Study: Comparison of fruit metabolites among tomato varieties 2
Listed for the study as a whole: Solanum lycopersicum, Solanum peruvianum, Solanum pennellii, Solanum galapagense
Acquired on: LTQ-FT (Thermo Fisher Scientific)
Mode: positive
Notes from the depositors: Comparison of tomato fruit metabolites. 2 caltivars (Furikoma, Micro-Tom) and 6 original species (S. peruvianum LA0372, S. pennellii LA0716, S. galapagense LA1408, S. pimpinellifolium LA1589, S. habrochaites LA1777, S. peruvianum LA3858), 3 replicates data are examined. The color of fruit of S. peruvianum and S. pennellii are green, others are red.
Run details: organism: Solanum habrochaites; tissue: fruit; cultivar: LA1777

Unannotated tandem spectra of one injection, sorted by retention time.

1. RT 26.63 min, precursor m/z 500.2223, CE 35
strong (>30%): 273.2829 406.9293 412.3644 459.4905 479.6787 482.2112 485.6728
medium (5-30%): 185.1913 236.1462 249.2953 252.0869 317.2802 318.3740 331.2753 363.1012 364.3273 365.3929 384.2909 396.4584 410.9660 419.4430 423.2518 434.8382 435.7129 463.9554 468.4341 483.2790 484.2000

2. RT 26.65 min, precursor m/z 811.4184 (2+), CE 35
strong (>30%): 680.2453 736.7690 737.4129
medium (5-30%): 666.3494 680.9404 722.8085 728.1935 788.5229 794.0269 1066.5082 1164.5311 1165.5328 1166.5508 1222.5471
weak (<5%): 793.3752 802.0665 1065.4941

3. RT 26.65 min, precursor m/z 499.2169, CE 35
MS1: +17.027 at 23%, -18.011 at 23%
strong (>30%): 337.2121 357.2351 379.2869 453.1812 481.1772 490.2111
medium (5-30%): 163.1114 199.1281 225.0103 231.0797 232.9626 245.1284 250.8936 269.2851 285.7804 333.2212 358.2303 365.4198 393.0780 394.0672 408.9790 418.1761 425.6909 443.6856 449.6843 458.2208 462.9931 482.0921

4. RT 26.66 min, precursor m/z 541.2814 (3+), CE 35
strong (>30%): 736.4893
medium (5-30%): 491.3315 509.7242 525.6555
weak (<5%): 679.9566

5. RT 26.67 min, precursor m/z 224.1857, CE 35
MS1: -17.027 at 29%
strong (>30%): 207.2072 208.0980
medium (5-30%): 183.0355 188.1138 192.7995 197.0240 199.0224
weak (<5%): 196.2259 210.0712

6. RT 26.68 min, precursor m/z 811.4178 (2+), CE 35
strong (>30%): 680.5153 736.7578 737.4380
medium (5-30%): 666.2251 679.7891 722.7875 788.4647 793.6016 802.1600 1066.4755 1164.6514 1165.5359 1166.5238 1222.5497
weak (<5%): 666.9710 728.5645 1065.3906

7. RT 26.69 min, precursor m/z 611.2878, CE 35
strong (>30%): 397.2415 398.2523 399.2773 449.2429 450.2491 579.3567
medium (5-30%): 195.0956 196.1043 236.2563 366.2127 367.1780 369.2127 370.2310 436.1953 437.3008 438.2015 448.2414 578.5372 593.2395
weak (<5%): 365.1938 594.2524

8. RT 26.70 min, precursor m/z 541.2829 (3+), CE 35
strong (>30%): 736.4670
medium (5-30%): 491.3371 509.6910
weak (<5%): 525.4909

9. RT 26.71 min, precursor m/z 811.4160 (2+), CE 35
strong (>30%): 680.2812 736.7829 737.4973
medium (5-30%): 666.2693 681.0263 722.8456 728.1669 788.4899 793.3453 1066.4164 1164.5428 1165.5391 1166.5415 1221.5798 1222.6600
weak (<5%): 723.5240 794.1298 995.5128 1065.3778

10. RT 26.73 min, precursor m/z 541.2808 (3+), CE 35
strong (>30%): 736.4912
medium (5-30%): 491.3156 509.6944 525.6412 679.9467

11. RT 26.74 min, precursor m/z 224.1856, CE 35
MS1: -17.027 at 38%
strong (>30%): 183.0215 207.1932 208.1168
medium (5-30%): 178.0532 196.0809 197.0442
weak (<5%): 189.1146

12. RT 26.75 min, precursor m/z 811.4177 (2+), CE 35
strong (>30%): 680.1949 736.8217 737.4976
medium (5-30%): 666.1580 680.8974 722.7894 723.5171 728.1749 788.4981 793.2903 794.0112 802.2093 1066.5530 1164.5203 1165.5227 1166.5099 1222.6013
weak (<5%): 308.2543 995.4941 1221.6686

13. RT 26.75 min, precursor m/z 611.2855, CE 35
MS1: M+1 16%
strong (>30%): 397.2087 398.2549 399.2686 449.1917 450.2214 579.2919
medium (5-30%): 195.2015 196.1669 365.2419 366.2740 367.2808 368.2620 369.3079 370.1887 437.3145 438.3073 448.1599 593.1851
weak (<5%): 236.2219 237.2250

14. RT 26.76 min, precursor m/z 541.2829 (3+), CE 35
strong (>30%): 736.5211
medium (5-30%): 491.3151 509.6865
weak (<5%): 525.7271

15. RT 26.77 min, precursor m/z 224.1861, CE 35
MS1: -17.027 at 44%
strong (>30%): 207.1516 208.0999
medium (5-30%): 183.0809 188.9272 196.1642 215.1490
weak (<5%): 159.0660 164.2087 187.9227 190.2023

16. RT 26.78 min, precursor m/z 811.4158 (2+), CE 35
strong (>30%): 680.2172 736.7676 737.4666
medium (5-30%): 666.1835 681.0046 722.9847 728.1043 788.4988 794.0650 1066.5251 1164.5636 1165.4844 1166.5250 1222.4983
weak (<5%): 666.8297 995.4000 1065.4347

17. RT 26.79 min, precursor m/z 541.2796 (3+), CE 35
strong (>30%): 736.5080
medium (5-30%): 491.3858 509.7062 525.7343
weak (<5%): 497.9178

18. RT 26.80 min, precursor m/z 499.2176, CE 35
strong (>30%): 233.2898 301.1497 309.3083 373.2734 389.2793 418.3020 431.9124 453.1440 454.5103 455.2565 461.0466 468.8613 481.2186 481.9388 482.7193 490.2370
medium (5-30%): 161.1674 232.2263 315.2491 353.3677 364.9121 383.2892 397.4019 420.2208 457.1255 466.9855 471.1029 486.4194

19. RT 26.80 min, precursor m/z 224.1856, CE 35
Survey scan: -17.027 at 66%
strong (>30%): 207.1462 208.1808
medium (5-30%): 153.1081 178.0325 183.1154 197.0668 197.8438 210.1451
weak (<5%): 196.1406 199.0763

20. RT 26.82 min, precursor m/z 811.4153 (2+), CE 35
strong (>30%): 680.3752 736.7828 737.4955
medium (5-30%): 666.2048 666.9698 722.8401 728.1393 788.2715 789.1138 793.5831 1066.5107 1164.4888 1165.5361 1166.5759 1222.5615
weak (<5%): 794.4784 1065.4052

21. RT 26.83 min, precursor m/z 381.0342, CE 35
strong (>30%): 311.9921 312.9723

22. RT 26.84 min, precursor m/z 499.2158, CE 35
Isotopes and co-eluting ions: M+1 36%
strong (>30%): 481.2554
medium (5-30%): 173.2226 215.0507 239.2671 285.0511 286.9880 298.1178 318.8823 332.9708 337.1291 350.2643 389.2845 397.3647 409.0982 413.1292 415.3751 425.2398 435.3082 453.2402 454.4541 460.9679 462.0280 463.0031 467.8996 479.1901 483.3573
weak (<5%): 375.0840

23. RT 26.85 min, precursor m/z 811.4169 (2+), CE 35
strong (>30%): 680.2501 736.7487 737.4154
medium (5-30%): 666.4092 680.9739 722.7567 723.3734 727.8416 788.2941 789.0997 793.9025 1066.3030 1164.4829 1165.4895 1166.4677 1222.6757
weak (<5%): 1065.4089

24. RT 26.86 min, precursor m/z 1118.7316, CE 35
strong (>30%): 392.1798 605.4778 877.7467 912.2794 926.1432 1064.4554
medium (5-30%): 1090.6296

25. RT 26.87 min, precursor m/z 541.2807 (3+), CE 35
strong (>30%): 736.5206
medium (5-30%): 491.3622 509.7096 525.7401
weak (<5%): 497.8415

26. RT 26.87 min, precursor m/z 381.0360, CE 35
strong (>30%): 311.9793 313.0594

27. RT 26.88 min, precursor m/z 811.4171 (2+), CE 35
strong (>30%): 680.2316 736.7657 737.4691
medium (5-30%): 665.9059 666.5427 680.9662 722.9557 728.0919 788.4981 793.5972 1066.4707 1164.4534 1165.4854 1166.4297 1222.5905
weak (<5%): 802.2563 1065.4680 1221.5347

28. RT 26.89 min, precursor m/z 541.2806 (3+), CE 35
strong (>30%): 736.5243
medium (5-30%): 491.3318 509.6331 525.7645

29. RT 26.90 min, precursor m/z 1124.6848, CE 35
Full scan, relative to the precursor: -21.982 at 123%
strong (>30%): 1066.5870
medium (5-30%): 995.6200 1065.6593 1106.5095
weak (<5%): 1067.6593

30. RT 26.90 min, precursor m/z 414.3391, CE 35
strong (>30%): 255.2223 273.1797
medium (5-30%): 142.0971 161.1031 386.3408 396.3336
weak (<5%): 147.1840 159.2000 199.1797 346.0029 368.4482

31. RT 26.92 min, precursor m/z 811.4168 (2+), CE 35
strong (>30%): 680.5982 736.7748 737.4612
medium (5-30%): 666.2687 679.8441 722.8636 723.6140 788.5403 793.6016 794.2230 1066.3464 1164.5308 1165.5027 1166.4409 1222.5054
weak (<5%): 1065.4261

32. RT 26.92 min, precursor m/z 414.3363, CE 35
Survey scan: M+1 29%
strong (>30%): 255.2661 273.2555
medium (5-30%): 142.1462 159.1719 368.3762 386.4778 396.3921
weak (<5%): 145.0994 173.1864

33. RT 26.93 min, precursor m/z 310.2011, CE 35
strong (>30%): 246.0395 267.9588 282.0000
medium (5-30%): 177.1040 202.0700 204.0700 208.0795 209.1390 244.0166 245.2597 247.0568

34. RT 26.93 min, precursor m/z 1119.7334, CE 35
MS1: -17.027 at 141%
strong (>30%): 947.9758 957.2533 1101.1851 1101.7897
medium (5-30%): 635.7538 956.5641

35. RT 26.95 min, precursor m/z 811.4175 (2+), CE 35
strong (>30%): 680.2170 736.7459 737.4829
medium (5-30%): 666.1237 666.8994 681.0851 722.9269 788.4925 793.6136 1066.4485 1164.4899 1165.4956 1166.4772 1222.4033
weak (<5%): 1065.6726

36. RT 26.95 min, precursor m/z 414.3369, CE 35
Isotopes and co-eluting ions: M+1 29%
strong (>30%): 255.2234 273.2307
medium (5-30%): 142.1307 159.1980 161.1551 173.0785 386.3378 396.4439
weak (<5%): 145.1818 147.1859 368.4143

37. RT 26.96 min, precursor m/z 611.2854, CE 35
strong (>30%): 397.2546 398.2472 399.2488 449.1793 450.2820 579.3576
medium (5-30%): 195.1602 196.1284 236.1065 366.1865 367.2195 369.3029 370.2453 436.1563 437.3836 438.3364 448.2287 578.6778 593.3533
weak (<5%): 197.0934

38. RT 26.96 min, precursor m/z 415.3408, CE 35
strong (>30%): 255.2159 256.2326 273.2137 274.2867 397.2893
medium (5-30%): 142.1346 145.1712 147.1634 159.0897 161.1377 162.1674 173.0266 386.3718 396.2661 399.7015 406.7245
weak (<5%): 392.1360

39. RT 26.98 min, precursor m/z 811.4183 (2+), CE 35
strong (>30%): 680.3903 736.9214
medium (5-30%): 666.4838 723.0193 737.9373 788.5441 793.5480 802.2767 1066.4539 1164.5255 1165.5549 1166.5580 1222.4797
weak (<5%): 727.8725

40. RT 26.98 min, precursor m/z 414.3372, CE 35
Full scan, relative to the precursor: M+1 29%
strong (>30%): 255.1757 273.2230
medium (5-30%): 142.1327 147.0797 159.1797 161.1906 173.1639 345.9146 386.4488 396.4152
weak (<5%): 368.3659

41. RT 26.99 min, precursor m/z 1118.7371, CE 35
strong (>30%): 872.4415 954.2227 1045.9774 1101.2090
medium (5-30%): 1074.5269

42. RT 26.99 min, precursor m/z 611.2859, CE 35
strong (>30%): 397.2300 398.2929 399.2407 449.1970 450.2376 579.2070
medium (5-30%): 195.1074 196.0904 197.1287 236.1105 237.2127 365.2315 366.2565 367.2386 368.2823 369.1816 370.2142 437.1930 438.3031 448.1670 593.1960 594.1928
weak (<5%): 436.2567

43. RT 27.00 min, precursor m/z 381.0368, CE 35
strong (>30%): 312.0145 312.9995

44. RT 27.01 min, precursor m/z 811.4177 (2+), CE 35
strong (>30%): 680.3688 736.7540 737.4622
medium (5-30%): 666.2826 722.9546 728.0844 788.2833 789.0273 793.6165 1066.5095 1164.6365 1165.5759 1222.5417
weak (<5%): 1065.5085 1166.4443

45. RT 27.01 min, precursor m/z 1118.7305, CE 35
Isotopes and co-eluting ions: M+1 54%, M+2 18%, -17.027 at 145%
strong (>30%): 694.0613 892.3015 956.2045 1100.0936

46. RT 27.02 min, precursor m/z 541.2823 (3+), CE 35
strong (>30%): 736.5330
medium (5-30%): 491.3508 509.7140 525.5979
weak (<5%): 497.7845

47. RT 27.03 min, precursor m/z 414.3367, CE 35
strong (>30%): 255.1841 273.2301 345.8827 396.4260
medium (5-30%): 142.1791 173.2182 368.3718 386.3929
weak (<5%): 187.1483 199.0742 227.2896

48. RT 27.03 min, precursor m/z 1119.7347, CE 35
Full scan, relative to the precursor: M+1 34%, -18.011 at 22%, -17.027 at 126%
strong (>30%): 694.3690 747.2251 1087.1335 1100.0662 1101.2745
medium (5-30%): 957.1235

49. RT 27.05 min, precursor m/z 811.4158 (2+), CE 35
strong (>30%): 680.2198 736.7895 737.4809
medium (5-30%): 666.2247 680.9975 722.7474 723.4979 788.5517 793.9953 1066.4062 1164.4836 1165.5055 1166.4193 1222.4924
weak (<5%): 728.4675 802.0929 995.3711 1221.5104

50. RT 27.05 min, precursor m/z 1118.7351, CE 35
strong (>30%): 551.2576 649.5254 731.5535 890.0902 946.6140 956.3606 988.2572 1025.1797
medium (5-30%): 451.2963 755.7817 1031.6196 1082.7524

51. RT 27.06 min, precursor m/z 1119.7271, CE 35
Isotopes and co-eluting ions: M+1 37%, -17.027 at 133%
strong (>30%): 921.5061 1083.7737
medium (5-30%): 957.3057
